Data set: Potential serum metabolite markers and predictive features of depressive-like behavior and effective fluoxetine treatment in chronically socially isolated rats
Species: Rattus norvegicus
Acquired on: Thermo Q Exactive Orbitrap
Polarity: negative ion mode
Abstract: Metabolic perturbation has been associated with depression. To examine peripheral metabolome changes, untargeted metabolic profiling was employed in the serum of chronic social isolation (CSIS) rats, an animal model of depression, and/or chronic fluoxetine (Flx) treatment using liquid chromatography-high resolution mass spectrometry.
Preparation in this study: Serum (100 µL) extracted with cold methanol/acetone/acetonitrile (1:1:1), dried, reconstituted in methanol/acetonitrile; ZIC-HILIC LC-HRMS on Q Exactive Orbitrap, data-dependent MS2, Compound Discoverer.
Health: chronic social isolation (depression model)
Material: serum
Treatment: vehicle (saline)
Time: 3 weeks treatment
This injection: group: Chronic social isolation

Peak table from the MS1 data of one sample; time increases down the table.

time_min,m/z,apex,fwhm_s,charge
7.32,181.0063,1.6e4,13,-
7.32,84.9911,1.3e4,30,-
7.32,82.9464,1.0e4,20,-
7.32,157.0516,9.3e3,40,-
7.32,245.9475,9.2e3,17,-
7.32,129.0319,8.7e3,26,-
7.37,243.1713,1.1e5,13,-
7.37,768.5551,1.1e5,10,1
7.37,215.0334,1.1e5,30,-
7.37,242.0521,9.2e4,30,1
7.37,228.0103,7.2e4,13,-
7.37,269.0876,4.3e4,33,-
7.37,217.0301,3.6e4,23,-
7.37,248.9219,1.9e4,20,-
7.37,157.0264,1.8e4,23,-
7.37,189.9322,1.4e4,30,-
7.37,305.0812,1.4e4,23,-
7.37,285.0824,1.3e4,20,-
7.37,68.0142,8.9e3,43,-
7.43,147.0311,2.5e5,17,-
7.43,222.0809,1.9e5,10,-
7.43,197.8085,1.7e5,17,-
7.43,134.8663,1.6e5,63,-
7.43,164.0398,1.4e5,13,-
7.43,71.0139,1.4e5,23,-
7.43,195.8114,1.3e5,13,-
7.43,477.1213,1.0e5,17,-
7.43,155.8753,9.1e4,26,-
7.43,199.8056,7.6e4,17,-
7.43,187.8617,5.0e4,13,-
7.43,157.0125,3.7e4,23,-
7.43,157.8730,3.5e4,20,-
7.43,478.2941,3.2e4,17,-
7.43,189.8589,3.0e4,13,-
7.43,347.0376,3.0e4,13,-
7.43,79.9565,2.3e4,23,-
7.43,257.8193,2.2e4,13,-
7.43,226.0654,1.7e4,46,-
7.43,718.5359,1.6e4,23,-
7.48,171.0785,2.7e5,17,1
7.48,199.9974,2.1e5,13,-
7.48,205.9972,1.3e5,13,-
7.48,89.0023,1.1e5,26,-
7.48,522.3199,8.0e4,13,-
7.48,418.0274,6.7e4,13,-
7.48,167.0184,5.0e4,13,-
7.48,144.1041,4.3e4,17,-
7.48,135.0311,3.6e4,46,-
7.48,808.5102,3.5e4,30,-
7.48,164.8371,3.1e4,13,-
7.48,306.9460,2.0e4,13,-
7.48,256.0594,2.0e4,23,-
7.48,128.9609,1.9e4,20,-
7.48,144.9605,1.6e4,20,-
7.48,180.0603,1.5e4,26,-
7.54,412.9642,4.6e5,13,1
7.54,166.0010,3.7e5,13,2
7.54,810.5296,3.7e5,13,1
7.54,206.9769,3.6e5,13,-
7.54,252.0430,1.9e5,13,-
7.54,429.0827,1.8e5,10,-
7.54,333.0074,1.7e5,13,-
7.54,624.2620,1.1e5,10,-
7.54,288.6196,7.8e4,26,-
7.54,287.6117,6.6e4,13,-
7.54,434.9459,4.4e4,13,-
7.54,481.2357,3.4e4,16,-
7.54,127.0889,2.5e4,13,-
7.54,132.0315,1.9e4,13,-
7.60,250.7389,5.1e5,23,-
7.60,252.7366,3.6e5,23,-
7.60,285.7075,2.9e5,23,-
7.60,287.7051,2.8e5,20,-
7.60,248.7409,2.4e5,23,-
7.60,338.0881,1.6e5,13,-
7.60,283.7099,1.5e5,20,-
7.60,289.7025,8.7e4,20,-
7.60,89.0301,8.3e4,40,-
7.60,786.5287,6.8e4,13,-
7.60,162.0418,5.9e4,16,-
7.60,788.5452,4.6e4,20,-
7.60,253.0509,4.0e4,13,-
7.60,462.2623,3.8e4,13,-
7.60,369.1301,2.2e4,16,-
7.65,333.6527,4.9e5,13,-
7.65,327.6595,3.6e5,13,-
7.65,252.0548,3.2e5,16,-
7.65,186.9442,1.2e5,16,-
7.65,184.9462,1.1e5,23,-
7.65,267.8503,7.1e4,20,-
7.65,201.8224,6.5e4,26,-
7.65,126.0321,6.5e4,23,-
7.65,161.0101,6.3e4,60,-
7.65,254.7340,6.1e4,13,-
7.65,435.2521,4.9e4,16,-
7.65,221.9738,4.2e4,13,-
7.65,215.7699,3.2e4,13,-
7.65,251.0038,2.4e4,13,-
7.65,301.7702,2.3e4,20,-
7.65,265.0928,1.9e4,16,-
